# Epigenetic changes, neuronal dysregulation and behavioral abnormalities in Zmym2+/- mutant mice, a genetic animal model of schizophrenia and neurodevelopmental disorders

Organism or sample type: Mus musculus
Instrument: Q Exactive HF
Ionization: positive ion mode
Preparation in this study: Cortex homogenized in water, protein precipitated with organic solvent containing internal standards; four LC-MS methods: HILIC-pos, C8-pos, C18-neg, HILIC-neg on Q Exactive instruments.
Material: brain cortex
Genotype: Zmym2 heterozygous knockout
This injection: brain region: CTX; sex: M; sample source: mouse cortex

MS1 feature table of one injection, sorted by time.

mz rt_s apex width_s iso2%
166.098 49 5.0e5 2 -
123.092 49 3.4e5 5 -
102.128 49 8.7e5 1 -
100.076 50 2.0e6 2 -
100.112 50 5.7e5 2 -
195.088 50 3.0e5 20 -
166.098 51 4.6e5 2 -
100.076 51 2.0e6 2 -
198.186 51 1.5e6 7 -
296.046 52 5.1e5 25 -
100.076 52 1.9e6 1 -
114.067 52 7.3e5 6 -
196.170 52 8.9e5 7 -
125.071 52 5.5e5 18 -
114.067 56 7.0e5 2 -
100.076 57 2.0e6 3 -
198.186 57 1.5e6 4 -
102.128 57 7.6e5 3 -
173.201 57 5.3e5 3 -
166.098 57 5.2e5 14 -
114.067 59 6.8e5 1 -
173.202 60 5.0e5 2 -
195.088 60 3.1e5 16 -
196.170 60 8.7e5 2 -
114.067 60 7.3e5 6 -
198.186 61 1.5e6 2 -
102.128 61 7.2e5 2 -
100.076 61 2.0e6 2 -
123.092 61 3.8e5 12 -
100.112 61 6.1e5 11 -
201.233 61 2.7e5 4 -
198.186 62 1.5e6 3 -
123.092 62 3.7e5 3 -
100.076 62 1.9e6 2 -
145.170 62 8.8e5 9 -
196.170 63 9.2e5 3 -
100.076 64 1.9e6 2 -
100.076 64 2.0e6 2 -
196.170 65 8.8e5 2 -
760.629 65 4.8e5 5 13
198.186 66 1.5e6 3 -
313.274 66 4.5e5 5 -
774.609 66 3.5e5 5 11
339.289 66 3.2e5 5 -
100.076 66 1.9e6 1 -
196.170 66 8.6e5 2 -
114.067 66 6.3e5 2 -
102.128 66 5.9e5 1 -
166.098 66 4.5e5 2 -
100.076 68 1.9e6 2 -
198.186 68 1.5e6 2 -
102.128 68 5.8e5 7 -
173.202 68 3.9e5 7 -
195.088 68 2.8e5 4 -
123.092 69 3.7e5 4 -
357.278 70 9.6e5 5 5
100.076 70 1.9e6 2 -
198.186 70 1.5e6 2 -
196.170 70 8.5e5 1 -
145.170 70 8.3e5 11 -
100.076 71 1.8e6 1 -
166.098 71 5.5e5 4 -
100.112 71 5.2e5 11 -
198.186 72 1.5e6 2 -
196.170 72 9.0e5 3 -
125.071 72 5.5e5 10 -
123.092 73 4.1e5 5 -
198.186 73 1.5e6 2 -
114.067 73 6.8e5 9 -
123.092 75 4.3e5 2 91
100.076 76 2.0e6 3 -
125.071 77 5.4e5 2 -
195.088 77 3.3e5 7 -
196.170 78 9.1e5 4 -
74.097 78 2.9e6 1 -
114.067 78 6.2e5 2 -
74.097 78 2.9e6 1 -
100.076 78 2.1e6 2 -
198.186 78 1.6e6 4 -
125.071 78 6.6e5 2 -
100.112 78 3.5e5 4 -
74.097 79 2.6e6 2 -
126.092 80 2.8e5 1 -
125.091 80 4.2e5 5 -
100.112 81 3.2e5 1 -
125.071 82 7.4e5 4 -
100.112 82 3.1e5 4 -
100.076 84 2.2e6 6 -
74.097 84 1.9e6 3 -
125.071 84 7.9e5 3 -
195.088 84 4.2e5 27 -
123.092 85 5.3e5 11 -
198.186 85 1.8e6 7 -
114.067 85 6.4e5 8 -
196.170 85 1.1e6 9 -
100.076 86 2.4e6 3 -
198.186 87 1.7e6 1 -
74.097 87 1.5e6 2 -
125.091 87 4.6e5 5 -
125.071 87 8.3e5 8 -
166.098 87 8.2e5 21 -
125.091 87 4.6e5 1 -
114.067 88 6.4e5 2 -
123.092 88 5.3e5 1 -
100.076 88 2.3e6 1 -
125.071 88 7.7e5 2 -
100.076 88 2.2e6 1 -
198.186 89 1.8e6 5 -
196.170 89 1.1e6 5 -
145.170 90 3.6e5 4 -
100.076 90 2.1e6 1 -
74.097 90 1.1e6 1 -
74.097 91 1.1e6 7 -
197.081 93 2.5e6 2 -
100.076 94 2.0e6 4 -
198.186 94 1.7e6 3 -
196.170 94 9.7e5 1 -
197.081 94 3.0e6 1 1
795.628 94 1.1e6 5 19
399.253 95 2.7e5 5 -
197.081 95 2.8e6 1 -
684.202 95 4.2e5 4 38
341.305 96 5.5e5 4 -
686.572 96 5.2e5 4 -
664.578 96 4.5e5 4 -
690.603 96 2.9e5 4 9
658.541 96 1.0e6 4 -
660.557 96 8.0e5 4 -
610.184 96 7.5e5 4 31
532.440 96 2.8e5 4 -
680.480 97 3.0e6 5 11
197.081 97 2.3e6 2 -
663.576 97 2.2e6 4 -
708.511 97 1.3e6 5 -
536.166 97 9.2e5 3 26
634.541 97 8.7e5 4 8
684.556 97 2.9e5 4 -
198.186 97 1.5e6 1 -
615.368 97 2.7e5 4 -
125.071 99 3.6e5 2 -
682.363 99 9.3e5 4 7
637.306 99 1.3e6 6 9
74.097 99 6.1e5 7 -
196.170 100 1.0e6 3 -
550.557 101 3.9e5 4 -
196.170 101 1.1e6 6 -
429.373 101 1.0e6 4 -
166.098 101 5.4e5 8 -
430.381 102 7.4e5 4 -
284.295 102 5.1e5 4 -
125.071 102 4.8e5 4 -
114.067 102 7.5e5 16 -
198.186 103 1.8e6 8 -
163.076 103 8.6e5 2 -
149.024 103 6.1e5 3 -
256.264 103 5.1e5 4 -
279.159 103 4.8e5 3 -
313.144 103 4.5e5 3 -
343.154 103 3.3e5 2 -
223.989 104 7.2e5 1 -
531.409 104 6.8e5 2 4
475.298 104 3.3e5 2 -
492.324 104 3.0e5 2 -
612.556 105 3.0e5 2 8
341.305 105 7.6e5 3 -
339.289 105 6.9e5 3 -
313.274 105 6.4e5 3 -
395.367 105 5.3e5 3 -
243.211 105 6.0e5 1 -
91.054 105 4.7e5 2 -
105.070 105 2.8e5 1 -
161.133 106 2.2e6 4 -
92.337 106 2.1e6 4 -
243.211 106 1.8e6 4 -
135.117 106 1.6e6 3 -
175.148 106 1.6e6 1 -
91.054 106 1.3e6 1 -
95.086 106 9.4e5 4 -
257.227 106 8.5e5 4 -
203.180 106 8.0e5 4 -
219.211 106 8.0e5 4 -
109.101 106 7.3e5 1 -
105.070 106 6.8e5 3 -
92.587 106 6.6e5 4 -
189.164 106 6.5e5 4 -
114.067 106 6.4e5 5 -
92.588 106 6.0e5 4 -
370.341 106 5.8e5 2 -
383.367 106 5.4e5 2 -
259.242 106 5.0e5 4 -
205.195 106 5.0e5 2 -
233.227 106 4.5e5 5 -
229.195 106 4.2e5 4 -
273.258 106 4.0e5 4 -
381.352 106 3.9e5 3 -
624.502 106 3.8e5 2 -
163.148 106 3.4e5 2 -
179.180 106 3.3e5 4 -
123.117 106 3.2e5 5 -
93.070 106 3.2e5 3 -
245.227 106 3.0e5 4 -
287.273 106 2.9e5 4 -
215.180 106 2.9e5 4 -
92.336 106 2.4e6 4 -
147.117 106 1.3e6 4 -
107.086 106 4.2e5 4 -
119.086 106 4.0e5 4 -
193.195 106 2.8e5 4 -
81.070 107 1.0e6 4 -
149.133 107 9.3e5 4 -
121.102 107 9.2e5 3 -
109.101 107 6.5e5 3 -
217.195 107 4.8e5 4 -
313.289 107 4.3e5 4 -
247.242 107 3.8e5 2 -
271.242 107 2.8e5 4 -
151.148 107 2.7e5 3 -
165.164 107 2.7e5 2 -
487.297 107 9.0e5 5 -
598.487 107 3.0e5 3 -
205.195 108 4.5e5 3 -
149.096 108 6.9e5 5 -
285.258 108 4.2e5 4 -
189.112 108 1.3e6 3 -
337.201 109 2.0e6 5 -
277.128 109 7.0e5 6 -
365.320 109 3.1e5 4 -
410.379 109 2.7e5 4 -
133.101 109 2.1e6 5 -
91.054 109 1.0e6 3 -
507.272 109 8.2e5 4 -
171.102 109 5.2e5 5 -
250.988 109 5.1e5 4 -
105.070 109 4.9e5 2 -
411.326 109 4.8e5 2 -
523.247 109 4.3e5 5 -
310.113 109 3.9e5 4 -
370.369 109 2.9e5 2 -
383.331 109 2.3e6 5 14
381.315 109 2.2e6 6 -
223.989 109 1.4e6 7 -
379.284 109 2.8e5 2 -
135.117 109 9.7e5 2 -
182.962 109 2.7e5 3 -
646.614 110 1.8e6 3 -
630.619 110 9.7e5 3 11
628.603 110 4.2e5 3 -
98.984 110 3.2e5 4 -
283.242 110 3.1e5 2 -
198.186 111 1.5e6 7 -
620.598 111 8.7e5 3 6
255.211 111 3.6e5 2 -
634.613 111 2.8e5 3 -
114.067 111 7.1e5 3 -
401.342 111 4.7e5 3 -
592.567 111 2.7e6 3 -
267.172 111 1.2e6 4 -
594.584 111 5.2e5 3 12
574.556 112 6.9e5 3 -
100.076 112 1.7e6 2 -
141.132 113 7.0e5 3 -
141.134 114 5.2e5 3 -
538.521 114 2.5e6 2 9
536.505 114 1.4e6 2 -
520.510 114 8.0e5 2 9
586.517 114 4.8e5 3 -
208.170 114 3.0e5 1 -
518.494 114 3.9e5 2 -
366.373 114 1.7e6 3 -
84.584 114 6.4e5 1 -
399.251 114 5.7e5 3 -
191.143 115 9.6e5 1 -
163.148 115 9.0e5 1 -
339.333 116 4.1e5 2 -
75.074 116 3.9e5 3 -
100.076 116 2.0e6 5 -
321.315 116 1.1e6 4 -
340.357 116 1.1e6 3 -
84.836 116 3.9e5 4 -
84.584 116 2.2e6 4 -
254.212 116 1.9e6 6 -
84.585 116 1.8e6 4 -
408.308 116 8.2e5 4 -
91.054 116 7.6e5 4 -
272.222 116 7.6e5 5 -
128.107 116 6.7e5 4 -
387.193 116 6.6e5 3 -
84.835 116 4.9e5 4 -
224.165 116 3.7e5 4 -
772.649 116 3.5e5 3 -
227.177 116 3.0e5 4 -
211.169 117 1.7e6 2 -
95.086 117 1.6e6 2 5
170.154 117 1.4e6 2 -
227.188 117 4.6e5 5 -
163.148 117 2.4e6 3 -
181.159 117 1.8e6 2 -
723.661 117 1.4e6 3 13
192.151 117 1.3e6 4 -
227.164 117 1.2e6 4 -
114.092 117 9.3e5 4 -
81.070 117 8.5e5 4 -
566.542 117 6.2e5 3 -
93.070 117 4.3e5 5 -
267.207 117 4.1e5 4 -
123.117 117 3.9e5 5 -
184.170 117 3.5e5 4 -
237.185 117 3.2e5 5 -
340.321 117 3.2e5 3 -
193.159 117 1.6e6 5 -
285.217 117 7.2e5 5 -
149.133 117 6.8e5 4 -
771.645 117 6.4e5 3 -
107.086 117 6.2e5 4 -
118.065 117 6.1e5 12 -
242.175 117 5.8e5 4 -
126.092 117 5.4e5 6 -
131.086 117 4.9e5 4 -
673.660 117 4.6e5 3 -
147.117 117 3.9e5 5 -
97.065 117 3.5e5 5 -
111.081 117 3.2e5 5 -
175.148 117 1.0e6 5 -
199.193 117 5.9e5 4 -
133.101 118 4.6e5 6 -
121.102 118 4.4e5 4 -
317.211 118 6.3e5 3 -
210.185 118 5.5e5 4 -
312.326 118 4.9e5 3 -
324.326 118 4.3e5 4 -
230.203 118 3.7e5 3 -
245.175 118 3.1e5 5 -
431.384 118 1.6e6 6 -
196.170 118 1.3e6 30 -
647.645 118 4.0e5 3 -
135.117 118 3.9e5 5 -
100.076 118 2.0e6 1 -
198.149 118 1.7e6 1 -
334.311 118 1.6e6 3 -
335.222 118 1.2e6 3 -
593.598 118 3.1e5 3 -
216.160 119 9.5e5 3 -
242.212 119 2.2e6 3 -
200.165 119 2.0e6 3 -
198.149 119 1.9e6 2 -
282.279 119 1.6e6 3 -
192.139 119 9.7e5 3 -
81.070 119 6.3e5 3 -
583.256 119 4.0e5 5 -
284.295 119 3.3e5 3 -
350.326 119 3.2e5 3 -
181.123 119 3.1e5 3 -
401.341 119 2.7e5 3 -
565.567 119 2.6e6 3 7
788.661 119 3.9e5 2 -
399.395 119 3.7e5 5 -
212.201 120 6.5e5 3 -
395.363 120 2.9e5 3 -
786.645 120 2.8e5 3 -
280.264 120 5.0e5 4 -
188.128 120 1.3e6 1 -
249.206 120 7.3e5 2 -
758.614 120 4.7e5 3 -
397.379 121 1.0e6 2 -
581.551 121 9.1e5 2 -
530.348 121 7.2e5 3 -
367.321 121 5.7e5 2 -
582.594 121 4.4e5 1 -
278.248 121 4.3e5 3 -
563.540 121 3.8e5 2 -
170.118 121 2.8e6 2 -
732.599 121 7.1e5 2 -
155.107 121 6.7e5 2 -
153.091 121 6.5e5 2 -
158.154 121 5.6e5 2 -
256.264 121 5.5e5 2 -
142.123 121 4.6e5 3 -
595.530 121 3.2e5 2 -
125.096 121 3.1e5 3 -
280.227 121 2.8e5 2 -
135.081 121 2.8e5 3 -
266.212 121 1.3e6 2 -
173.137 121 3.4e5 2 -
366.300 122 1.7e6 2 -
311.258 122 1.2e6 3 -
341.305 122 9.9e5 3 -
109.101 122 8.7e5 3 -
577.520 122 7.2e5 3 -
772.593 122 6.7e5 3 -
734.615 122 4.3e5 2 -
233.175 122 3.3e5 2 -
326.305 122 1.9e6 3 -
368.316 122 1.9e6 3 -
370.332 122 1.7e6 2 -
746.578 122 1.7e6 2 -
350.305 122 1.3e6 3 -
324.290 122 1.2e6 2 -
348.290 122 9.3e5 2 -
372.347 122 5.6e5 2 -
384.311 122 5.5e5 3 -
